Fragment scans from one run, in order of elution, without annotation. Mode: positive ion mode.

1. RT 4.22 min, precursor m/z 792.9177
462.267; 100 | 480.278; 40 | 463.271; 27 | 538.278; 27 | 337.250; 25 | 498.292; 17 | 500.219; 11 | 481.285; 11 | 464.272; 10 | 520.271; 8 | 338.250; 7 | 554.249; 7 | 539.291; 7 | 499.293; 6 | 560.266; 5 | 516.294; 5 | 518.214; 5 | 319.241; 4 | 538.195; 4 | 480.189; 4 | 501.218; 4 | 502.261; 3 | 561.264; 3 | 413.269; 3 | 482.270; 3 | 352.156; 3 | 539.227; 2 | 540.280; 2

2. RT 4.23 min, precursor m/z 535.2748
462.268; 100 | 148.004; 40 | 484.249; 38 | 337.251; 33 | 463.269; 31 | 502.257; 30 | 413.267; 27 | 520.270; 22 | 395.255; 18 | 500.213; 17 | 480.281; 12 | 464.264; 11 | 338.253; 10 | 518.217; 10 | 319.245; 9 | 208.062; 8 | 227.147; 7 | 126.024; 6 | 213.166; 6 | 209.132; 5 | 501.219; 5 | 359.237; 4 | 485.250; 4 | 411.245; 4 | 498.285; 3 | 410.293; 3 | 481.256; 3 | 519.229; 3

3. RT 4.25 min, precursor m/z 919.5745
462.267; 100 | 480.277; 45 | 463.269; 31 | 498.287; 20 | 337.252; 17 | 481.279; 11 | 516.301; 8 | 464.270; 8 | 499.294; 6 | 338.258; 5 | 319.242; 3 | 482.279; 3 | 517.302; 2 | 126.022; 2 | 919.577; 2 | 386.270; 2 | 208.064; 2 | 352.159; 1 | 500.289; 1 | 227.142; 1 | 465.271; 1

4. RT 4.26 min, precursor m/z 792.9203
462.267; 100 | 480.276; 37 | 463.272; 32 | 538.279; 29 | 337.253; 20 | 498.286; 15 | 481.280; 14 | 338.255; 9 | 500.214; 9 | 560.267; 9 | 464.276; 8 | 539.291; 7 | 502.250; 7 | 482.281; 6 | 386.274; 6 | 520.274; 5 | 518.223; 5 | 516.299; 5 | 554.248; 5 | 404.278; 5 | 538.198; 4 | 386.250; 4 | 499.303; 4 | 498.228; 4 | 319.235; 4 | 501.209; 3 | 521.286; 3 | 463.194; 3

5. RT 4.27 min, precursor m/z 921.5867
462.266; 100 | 480.277; 45 | 463.270; 30 | 498.288; 22 | 337.251; 17 | 481.280; 14 | 464.266; 8 | 388.284; 8 | 516.298; 7 | 499.290; 5 | 338.255; 4 | 406.294; 4 | 370.274; 4 | 482.277; 3 | 319.241; 3 | 921.586; 3 | 335.237; 2 | 352.262; 2 | 389.289; 2 | 227.143; 2 | 517.300; 2 | 500.287; 2 | 371.273; 1 | 465.270; 1 | 126.023; 1 | 353.249; 1 | 208.066; 1 | 352.157; 1

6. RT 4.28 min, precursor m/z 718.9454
462.266; 100 | 480.278; 41 | 463.268; 29 | 337.252; 20 | 498.289; 19 | 481.281; 13 | 388.284; 10 | 464.267; 9 | 516.298; 7 | 370.272; 6 | 338.255; 5 | 499.289; 5 | 335.237; 5 | 319.240; 5 | 406.292; 5 | 389.286; 3 | 482.273; 3 | 352.264; 3 | 353.255; 3 | 517.303; 2 | 371.268; 2 | 208.063; 2 | 407.298; 2 | 336.240; 2 | 126.021; 2 | 465.272; 2 | 500.292; 2 | 227.147; 2

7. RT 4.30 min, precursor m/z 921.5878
462.267; 100 | 480.277; 38 | 463.270; 31 | 337.253; 19 | 498.289; 17 | 406.294; 12 | 481.279; 10 | 464.268; 9 | 388.285; 8 | 516.300; 6 | 499.293; 5 | 370.273; 4 | 338.256; 4 | 353.246; 4 | 407.299; 3 | 482.279; 3 | 319.241; 3 | 335.235; 3 | 227.147; 3 | 389.280; 2 | 517.304; 2 | 352.263; 2 | 126.023; 2 | 500.289; 2 | 371.263; 2 | 921.595; 2 | 465.266; 2 | 208.065; 1

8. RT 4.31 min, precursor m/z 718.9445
462.266; 100 | 480.279; 42 | 463.269; 35 | 337.255; 23 | 498.285; 16 | 481.286; 10 | 388.281; 10 | 464.272; 9 | 406.293; 8 | 516.296; 7 | 338.250; 6 | 370.278; 6 | 319.240; 4 | 335.232; 4 | 499.292; 4 | 353.262; 4 | 389.283; 3 | 517.305; 3 | 480.186; 3 | 371.267; 3 | 208.066; 3 | 352.256; 3 | 353.237; 3 | 126.024; 3 | 465.273; 3 | 227.141; 2 | 482.271; 2 | 407.292; 2

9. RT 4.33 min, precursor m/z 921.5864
462.265; 100 | 480.279; 30 | 463.272; 24 | 498.284; 17 | 337.253; 15 | 481.285; 12 | 406.293; 9 | 464.270; 8 | 499.289; 5 | 335.237; 5 | 370.271; 5 | 516.305; 5 | 388.284; 4 | 338.255; 4 | 319.238; 3 | 126.023; 3 | 482.283; 3 | 483.284; 3 | 407.298; 3 | 462.139; 3 | 389.286; 2 | 353.249; 2 | 496.264; 2 | 463.154; 2 | 227.138; 2 | 352.252; 2 | 517.307; 2 | 371.266; 2

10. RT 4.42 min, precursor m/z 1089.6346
520.309; 100 | 556.327; 48 | 538.320; 44 | 502.300; 39 | 521.312; 34 | 557.335; 24 | 574.339; 22 | 539.321; 13 | 503.308; 11 | 522.312; 10 | 596.324; 8 | 575.347; 6 | 462.262; 6 | 558.335; 6 | 540.314; 4 | 498.287; 4 | 480.280; 4 | 576.351; 3 | 463.268; 3 | 504.307; 3 | 253.202; 3 | 377.284; 3 | 236.058; 3 | 578.316; 3 | 520.174; 2 | 523.317; 2 | 395.293; 2 | 264.091; 2

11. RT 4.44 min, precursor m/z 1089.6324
520.307; 100 | 556.329; 39 | 538.318; 38 | 502.298; 37 | 521.313; 27 | 574.339; 17 | 557.335; 13 | 596.321; 12 | 462.266; 11 | 503.303; 11 | 522.313; 9 | 575.341; 8 | 539.323; 7 | 556.255; 6 | 480.265; 5 | 540.326; 5 | 558.331; 5 | 560.271; 5 | 578.302; 5 | 498.280; 5 | 377.277; 4 | 538.208; 4 | 253.196; 4 | 321.263; 4 | 498.252; 3 | 576.339; 3 | 502.214; 3 | 520.170; 3

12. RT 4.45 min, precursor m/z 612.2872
612.288; 100 | 594.302; 4 | 353.228; 4 | 594.267; 3 | 554.240; 3 | 184.073; 3 | 323.183; 3 | 126.025; 3 | 594.210; 3 | 552.219; 3 | 542.261; 2 | 148.013; 2 | 610.256; 2 | 452.277; 2 | 225.154; 2 | 136.066; 2 | 534.336; 2 | 543.305; 2 | 556.224; 2 | 496.230; 2 | 172.163; 2 | 517.148; 2 | 569.234; 2 | 572.268; 2 | 315.240; 2 | 577.272; 2 | 486.231; 2 | 149.087; 2

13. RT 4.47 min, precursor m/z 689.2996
689.298; 100 | 687.353; 3 | 353.238; 2 | 319.231; 2 | 173.093; 2 | 371.257; 2 | 686.394; 2 | 553.240; 2 | 281.098; 2 | 129.071; 2 | 455.173; 2 | 184.080; 2 | 217.112; 2 | 427.255; 2 | 561.241; 2 | 386.092; 1 | 104.097; 1 | 669.401; 1 | 158.125; 1 | 282.073; 1 | 427.197; 1 | 285.299; 1

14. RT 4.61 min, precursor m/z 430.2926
430.294; 100 | 428.241; 10 | 427.261; 5 | 197.136; 5 | 133.103; 4 | 411.309; 3 | 231.179; 3 | 184.072; 3 | 253.200; 3 | 213.166; 3 | 255.218; 3 | 427.223; 3 | 213.119; 3 | 199.131; 3 | 169.100; 3 | 261.089; 3 | 109.099; 3 | 145.104; 3 | 241.186; 3 | 189.104; 3 | 121.108; 3 | 151.087; 3 | 131.068; 2 | 251.181; 2 | 199.150; 2 | 201.123; 2 | 225.087; 2 | 161.133; 2

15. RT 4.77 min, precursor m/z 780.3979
464.281; 100 | 465.285; 29 | 339.268; 10 | 466.284; 9 | 482.293; 7 | 126.023; 5 | 321.258; 3 | 500.303; 3 | 208.065; 3 | 215.181; 3 | 340.270; 2 | 354.173; 2 | 229.161; 2 | 356.186; 2 | 382.204; 2 | 483.291; 2 | 328.154; 2 | 467.289; 2 | 161.135; 1 | 302.141; 1 | 501.305; 1 | 480.282; 1 | 229.194; 1 | 462.266; 1 | 342.174; 1

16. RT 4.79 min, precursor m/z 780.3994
464.282; 100 | 465.285; 31 | 339.268; 12 | 466.281; 7 | 482.292; 6 | 126.022; 4 | 321.258; 3 | 340.269; 3 | 215.180; 3 | 500.300; 3 | 208.065; 3 | 354.171; 2 | 483.292; 2 | 382.208; 2 | 302.141; 2 | 328.161; 2 | 229.160; 2 | 356.188; 2 | 467.283; 1 | 316.161; 1 | 201.163; 1 | 462.264; 1 | 207.029; 1 | 243.210; 1 | 368.186; 1 | 229.196; 1 | 149.024; 1 | 161.135; 1

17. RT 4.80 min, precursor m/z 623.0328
540.007; 100 | 623.033; 91 | 477.991; 42 | 558.017; 29 | 393.973; 24 | 475.994; 22 | 455.989; 18 | 415.975; 16 | 413.977; 14 | 331.951; 14 | 541.011; 11 | 457.986; 8 | 351.960; 7 | 207.028; 7 | 289.941; 7 | 287.946; 5 | 149.024; 5 | 290.923; 5 | 478.986; 4 | 353.954; 4 | 311.951; 4 | 559.021; 4 | 333.945; 4 | 269.937; 3 | 125.992; 3 | 395.971; 3 | 494.004; 3

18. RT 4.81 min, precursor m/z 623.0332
623.033; 100 | 540.007; 97 | 477.988; 42 | 558.019; 31 | 475.994; 23 | 455.985; 23 | 393.969; 22 | 413.976; 15 | 331.954; 13 | 415.974; 13 | 541.004; 12 | 457.984; 9 | 289.944; 8 | 351.958; 8 | 353.955; 7 | 373.966; 6 | 478.994; 6 | 291.939; 6 | 269.939; 5 | 329.956; 5 | 333.953; 5 | 559.026; 4 | 290.932; 4 | 149.023; 4 | 287.951; 4 | 311.947; 4 | 247.931; 4 | 292.923; 4

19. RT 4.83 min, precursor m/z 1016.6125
464.282; 100 | 465.285; 31 | 500.299; 19 | 462.267; 18 | 482.293; 17 | 522.290; 12 | 466.282; 9 | 480.278; 9 | 463.272; 8 | 483.296; 6 | 520.262; 5 | 504.271; 5 | 498.282; 5 | 501.306; 5 | 464.183; 4 | 481.281; 4 | 496.261; 4 | 465.202; 3 | 339.270; 3 | 467.283; 3 | 337.246; 3 | 499.274; 2 | 500.226; 2 | 484.290; 2 | 544.271; 2 | 486.257; 2 | 516.293; 2 | 523.278; 2

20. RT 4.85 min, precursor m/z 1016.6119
464.280; 100 | 465.282; 26 | 462.271; 25 | 482.294; 24 | 500.297; 18 | 480.277; 16 | 522.286; 15 | 463.272; 12 | 498.284; 11 | 466.282; 10 | 481.285; 8 | 464.195; 6 | 501.316; 6 | 520.243; 5 | 465.220; 5 | 337.230; 4 | 483.301; 4 | 337.254; 4 | 514.291; 4 | 484.282; 4 | 504.281; 4 | 339.264; 4 | 542.256; 4 | 496.263; 4 | 538.269; 4 | 460.262; 3 | 340.273; 3 | 502.288; 3

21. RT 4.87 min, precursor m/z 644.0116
361.091; 100 | 362.090; 17 | 303.088; 13 | 554.253; 7 | 421.193; 7 | 641.443; 6 | 318.302; 6 | 305.081; 6 | 554.226; 6 | 363.106; 5 | 538.252; 5 | 305.028; 5 | 363.159; 5 | 365.230; 4 | 367.203; 4 | 360.994; 4 | 609.259; 4 | 641.188; 4 | 365.154; 4 | 332.936; 4 | 462.248; 4 | 215.181; 4 | 555.219; 4 | 361.327; 4 | 627.353; 4 | 292.204; 4 | 521.363; 4 | 215.152; 4

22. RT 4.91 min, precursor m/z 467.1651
245.080; 100 | 184.073; 91 | 246.079; 15 | 197.136; 11 | 161.134; 10 | 159.113; 8 | 133.101; 8 | 225.170; 7 | 173.136; 7 | 213.168; 7 | 245.034; 6 | 247.073; 6 | 137.132; 5 | 145.109; 5 | 184.015; 5 | 173.111; 4 | 211.145; 4 | 307.236; 4 | 335.210; 4 | 411.298; 4 | 255.215; 4 | 271.206; 4 | 185.130; 4 | 229.141; 4 | 253.198; 4 | 447.316; 4 | 279.215; 4 | 241.144; 4

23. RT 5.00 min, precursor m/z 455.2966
455.298; 100 | 221.056; 11 | 228.146; 9 | 143.077; 9 | 453.263; 8 | 147.111; 7 | 190.099; 7 | 367.253; 7 | 385.272; 7 | 255.221; 7 | 145.101; 7 | 149.142; 7 | 453.296; 7 | 223.099; 7 | 152.054; 6 | 185.136; 6 | 142.129; 6 | 129.067; 6 | 355.206; 6 | 401.264; 6 | 417.330; 6 | 145.054; 6 | 417.163; 6 | 262.137; 5 | 177.167; 5 | 233.111; 5 | 357.196; 5 | 125.079; 5

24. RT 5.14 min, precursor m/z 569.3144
471.346; 100 | 453.333; 58 | 489.347; 38 | 184.076; 32 | 472.347; 30 | 454.332; 18 | 490.348; 15 | 534.318; 8 | 126.023; 8 | 455.326; 7 | 269.190; 7 | 472.280; 7 | 469.331; 6 | 264.125; 6 | 518.333; 6 | 516.310; 6 | 142.940; 6 | 279.205; 5 | 473.355; 5 | 391.288; 5 | 409.299; 5 | 251.181; 5 | 293.221; 4 | 104.107; 4 | 471.211; 4 | 145.106; 4 | 518.306; 4 | 454.250; 4

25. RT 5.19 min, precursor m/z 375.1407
375.142; 100 | 303.083; 45 | 149.025; 18 | 159.117; 7 | 355.262; 7 | 107.088; 6 | 319.075; 6 | 338.259; 6 | 147.119; 6 | 321.262; 5 | 245.076; 5 | 304.092; 4 | 135.083; 4 | 173.133; 4 | 197.137; 4 | 149.134; 4 | 215.168; 4 | 135.116; 4 | 337.248; 4 | 171.119; 4 | 157.101; 3 | 217.150; 3 | 109.062; 3 | 184.075; 3 | 105.068; 3 | 222.147; 3 | 239.173; 3 | 229.166; 3

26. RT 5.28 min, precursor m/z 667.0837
622.026; 100 | 346.333; 22 | 623.029; 22 | 621.930; 17 | 184.075; 13 | 539.997; 10 | 310.317; 7 | 328.305; 6 | 622.951; 5 | 365.232; 5 | 105.034; 5 | 388.124; 5 | 558.025; 5 | 353.229; 5 | 494.072; 5 | 178.087; 4 | 379.276; 4 | 438.269; 4 | 221.027; 4 | 281.228; 4 | 665.335; 4 | 336.216; 4 | 330.158; 4 | 335.211; 4 | 355.095; 4 | 381.274; 4 | 612.258; 4 | 333.154; 4

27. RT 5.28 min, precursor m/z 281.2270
149.026; 100 | 199.152; 26 | 213.159; 21 | 207.029; 20 | 211.151; 12 | 173.135; 11 | 281.228; 9 | 234.138; 9 | 225.167; 8 | 169.106; 7 | 225.141; 7 | 279.250; 7 | 145.102; 7 | 183.114; 6 | 157.098; 6 | 155.088; 6 | 164.117; 6 | 150.026; 5 | 135.122; 5 | 143.084; 5 | 170.111; 5 | 117.068; 5 | 225.104; 5 | 197.137; 5 | 173.101; 5

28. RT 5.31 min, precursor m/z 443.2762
443.275; 100 | 409.256; 6 | 107.095; 5 | 283.148; 5 | 441.222; 4 | 169.116; 4 | 415.185; 4 | 144.081; 4 | 415.248; 4 | 425.339; 4 | 409.213; 4 | 227.174; 3 | 235.140; 3 | 159.120; 3 | 187.156; 3 | 171.111; 3 | 145.108; 3 | 267.088; 2 | 247.172; 2 | 109.081; 2 | 185.127; 2 | 413.178; 2 | 385.187; 2 | 162.115; 2 | 211.020; 2 | 147.110; 2 | 170.112; 2 | 247.077; 2

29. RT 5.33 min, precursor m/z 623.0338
540.007; 100 | 623.030; 88 | 477.990; 43 | 558.019; 35 | 475.994; 23 | 455.987; 22 | 393.969; 22 | 415.976; 15 | 541.011; 15 | 413.977; 15 | 331.952; 14 | 351.964; 10 | 457.985; 8 | 289.946; 8 | 373.964; 7 | 353.953; 7 | 395.968; 6 | 621.407; 5 | 411.984; 5 | 478.992; 5 | 559.018; 5 | 309.957; 5 | 247.933; 4 | 125.991; 4 | 287.947; 4 | 245.940; 4 | 290.928; 4 | 349.964; 4

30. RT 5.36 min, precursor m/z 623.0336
540.007; 100 | 623.032; 93 | 477.991; 46 | 558.018; 32 | 475.995; 22 | 393.973; 20 | 415.965; 18 | 455.988; 17 | 331.952; 14 | 541.009; 12 | 413.973; 12 | 351.964; 7 | 457.979; 7 | 289.941; 6 | 290.924; 6 | 309.951; 6 | 373.962; 6 | 395.959; 6 | 333.950; 6 | 478.991; 5 | 274.935; 5 | 291.943; 5 | 354.940; 4 | 125.990; 4 | 371.969; 4 | 269.928; 4 | 349.970; 4 | 353.958; 4

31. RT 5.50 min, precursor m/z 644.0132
317.101; 100 | 329.135; 13 | 318.098; 12 | 641.431; 12 | 557.257; 9 | 184.077; 9 | 351.048; 9 | 351.207; 9 | 194.117; 9 | 564.268; 8 | 566.220; 7 | 350.238; 7 | 573.272; 7 | 584.286; 6 | 163.108; 6 | 479.172; 6 | 628.358; 6 | 283.106; 6 | 351.116; 6 | 416.220; 6 | 642.361; 5

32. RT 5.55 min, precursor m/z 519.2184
519.215; 100 | 337.251; 11 | 208.065; 10 | 303.086; 9 | 461.267; 9 | 463.259; 9 | 147.116; 8 | 126.025; 8 | 304.088; 7 | 227.149; 7 | 227.176; 7 | 462.257; 6 | 147.995; 5 | 517.351; 5 | 213.171; 5 | 486.269; 5 | 457.233; 5 | 145.100; 5 | 338.251; 4 | 210.134; 4 | 315.148; 4 | 365.332; 4 | 464.265; 4 | 463.159; 4 | 175.145; 3 | 209.139; 3 | 295.244; 3 | 300.127; 3

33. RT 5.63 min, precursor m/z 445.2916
445.295; 100 | 443.280; 17 | 136.062; 14 | 184.073; 7 | 409.258; 5 | 183.109; 3 | 215.176; 3 | 231.149; 3 | 255.187; 3 | 351.186; 3 | 383.173; 2 | 148.008; 2 | 136.015; 2 | 137.055; 2 | 271.110; 2 | 291.127; 2 | 429.209; 2

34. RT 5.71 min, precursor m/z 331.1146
331.114; 100 | 312.318; 15 | 275.044; 9 | 303.072; 8 | 149.024; 7 | 149.098; 5 | 97.065; 5 | 329.187; 4 | 157.107; 4 | 105.070; 4 | 243.066; 4 | 107.088; 4 | 280.168; 4 | 145.098; 3 | 109.066; 3 | 159.122; 3 | 253.194; 3 | 149.009; 3 | 155.088; 3 | 151.105; 3

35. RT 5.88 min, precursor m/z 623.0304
540.007; 100 | 623.033; 90 | 477.991; 47 | 558.015; 38 | 475.992; 24 | 455.987; 23 | 393.969; 23 | 413.978; 17 | 415.972; 16 | 331.954; 11 | 541.007; 10 | 351.959; 10 | 478.982; 8 | 457.967; 6 | 309.953; 6 | 289.943; 6 | 291.939; 6 | 287.948; 6 | 333.945; 6 | 290.927; 6 | 245.939; 5 | 395.966; 5 | 125.990; 5 | 602.027; 5 | 559.021; 5 | 373.964; 5 | 539.849; 4 | 354.943; 4

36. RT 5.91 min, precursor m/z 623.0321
623.034; 100 | 540.008; 92 | 477.990; 44 | 558.014; 33 | 393.972; 24 | 475.992; 18 | 455.987; 18 | 413.974; 14 | 415.974; 14 | 541.008; 11 | 331.957; 11 | 289.944; 11 | 457.988; 9 | 351.952; 7 | 329.959; 6 | 478.988; 6 | 353.956; 6 | 559.017; 6 | 269.940; 5 | 395.966; 5 | 290.918; 5 | 125.994; 5 | 287.950; 5 | 371.968; 4 | 291.933; 4 | 493.994; 4 | 373.964; 4 | 204.976; 4

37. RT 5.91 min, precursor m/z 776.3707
149.023; 100 | 335.237; 42 | 460.256; 31 | 207.029; 30 | 478.259; 22 | 353.243; 21 | 479.256; 16 | 184.076; 16 | 205.087; 14 | 317.228; 13 | 253.156; 11 | 150.026; 11 | 461.253; 10 | 354.249; 10 | 167.034; 10 | 317.196; 8 | 208.066; 8 | 336.234; 8 | 395.281; 7 | 208.038; 7 | 197.130; 7 | 479.203; 7 | 227.141; 6 | 215.150; 6 | 343.138; 6 | 303.077; 6 | 318.229; 6 | 307.226; 5

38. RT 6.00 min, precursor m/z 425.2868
425.284; 100 | 184.073; 13 | 172.137; 6 | 171.113; 6 | 145.106; 6 | 155.037; 5 | 165.090; 5 | 140.063; 5 | 150.088; 5 | 116.073; 5 | 269.130; 5 | 188.146; 5 | 367.212; 5 | 107.052; 5 | 147.054; 5

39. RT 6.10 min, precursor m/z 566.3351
566.328; 100 | 133.080; 12 | 451.232; 11 | 563.851; 11 | 233.189; 10 | 469.368; 8 | 407.210; 8 | 255.165; 7 | 487.348; 7 | 430.200; 7 | 294.247; 7 | 184.075; 7 | 500.300; 7 | 147.068; 6 | 277.221; 6 | 234.186; 6 | 293.204; 6 | 295.174; 6 | 188.096; 6 | 121.064; 6 | 294.109; 6 | 165.080; 6 | 564.289; 5 | 317.215; 5 | 452.263; 5 | 293.176; 5 | 243.126; 5 | 487.379; 5

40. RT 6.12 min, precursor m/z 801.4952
801.497; 100

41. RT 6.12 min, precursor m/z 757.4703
757.470; 100

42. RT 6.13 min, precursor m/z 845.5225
845.524; 100 | 713.449; 1

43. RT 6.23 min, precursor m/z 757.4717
757.470; 100 | 357.146; 6 | 184.076; 4 | 357.120; 3 | 356.236; 2 | 361.202; 1 | 209.117; 1 | 401.142; 1 | 445.287; 1 | 337.226; 1 | 343.237; 1 | 755.491; 1 | 447.241; 1 | 255.180; 1 | 271.213; 1 | 345.214; 1 | 199.097; 1 | 277.220; 1 | 306.202; 1 | 708.362; 1 | 754.341; 1 | 320.253; 1 | 199.133; 1

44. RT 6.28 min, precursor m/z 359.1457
359.146; 100 | 303.084; 32 | 149.023; 24 | 357.143; 9 | 304.083; 7 | 184.075; 4 | 245.081; 4 | 150.028; 3 | 124.999; 3 | 305.081; 2 | 147.109; 2 | 275.158; 2 | 245.027; 2 | 334.254; 2 | 317.109; 2 | 120.050; 2 | 275.045; 2

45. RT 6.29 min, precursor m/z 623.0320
540.005; 100 | 623.032; 100 | 477.992; 41 | 558.018; 32 | 455.989; 26 | 393.970; 25 | 475.994; 24 | 413.976; 17 | 415.973; 15 | 541.014; 15 | 331.953; 14 | 351.959; 12 | 457.980; 9 | 289.942; 9 | 333.949; 7 | 287.948; 7 | 125.992; 7 | 373.958; 6 | 248.981; 6 | 353.960; 6 | 269.939; 6 | 311.953; 6 | 559.022; 5 | 184.073; 5 | 395.960; 5 | 416.972; 5 | 478.990; 5 | 291.941; 4

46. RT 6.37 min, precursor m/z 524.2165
184.074; 100 | 149.025; 76 | 451.125; 23 | 355.068; 21 | 104.107; 14 | 265.063; 10 | 297.064; 7 | 207.039; 7 | 209.001; 6 | 337.058; 6 | 227.009; 6 | 185.076; 6 | 299.009; 6 | 150.028; 6 | 283.076; 6 | 224.017; 5 | 300.077; 5 | 506.352; 5 | 356.133; 5 | 252.044; 5 | 328.110; 4 | 341.305; 4 | 356.066; 4 | 315.074; 4 | 409.186; 4 | 243.044; 4 | 215.008; 4 | 271.074; 4

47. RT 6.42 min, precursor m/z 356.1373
149.025; 100 | 303.084; 65 | 263.092; 7 | 207.030; 6 | 150.032; 6 | 245.077; 5 | 155.069; 4 | 297.062; 4 | 167.032; 2 | 337.053; 2 | 208.031; 2 | 315.075; 1 | 169.001; 1 | 304.083; 1 | 171.004; 1 | 247.023; 1 | 299.005; 1

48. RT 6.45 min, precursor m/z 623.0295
540.006; 100 | 623.033; 77 | 477.988; 44 | 558.017; 37 | 393.967; 25 | 475.996; 24 | 413.979; 17 | 455.991; 17 | 415.974; 16 | 331.951; 16 | 541.016; 15 | 351.961; 11 | 287.948; 9 | 184.076; 8 | 457.984; 7 | 478.979; 7 | 289.943; 7 | 290.928; 7 | 288.938; 6 | 559.018; 6 | 391.972; 6 | 359.141; 6 | 269.940; 6 | 204.973; 5 | 292.926; 5 | 309.951; 5 | 353.959; 4 | 333.948; 4

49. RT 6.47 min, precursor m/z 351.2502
149.024; 100 | 351.250; 43 | 223.123; 12 | 209.119; 8 | 95.091; 7 | 121.023; 7 | 263.094; 6 | 349.178; 5 | 349.220; 5 | 205.092; 4 | 123.991; 4 | 304.225; 4 | 223.079; 4

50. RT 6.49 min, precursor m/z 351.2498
149.024; 100 | 351.252; 62 | 195.100; 25 | 163.036; 10 | 207.030; 8 | 263.092; 7 | 183.116; 5 | 167.037; 4 | 121.071; 4 | 233.145; 4 | 95.086; 4 | 105.075; 4 | 152.067; 4 | 134.079; 4 | 121.022; 4 | 211.060; 4 | 97.069; 3

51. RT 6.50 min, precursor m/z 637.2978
359.145; 100 | 360.150; 20 | 303.082; 3 | 361.150; 3 | 184.073; 1

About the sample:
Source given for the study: animalia
Acquired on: maXis
Preparation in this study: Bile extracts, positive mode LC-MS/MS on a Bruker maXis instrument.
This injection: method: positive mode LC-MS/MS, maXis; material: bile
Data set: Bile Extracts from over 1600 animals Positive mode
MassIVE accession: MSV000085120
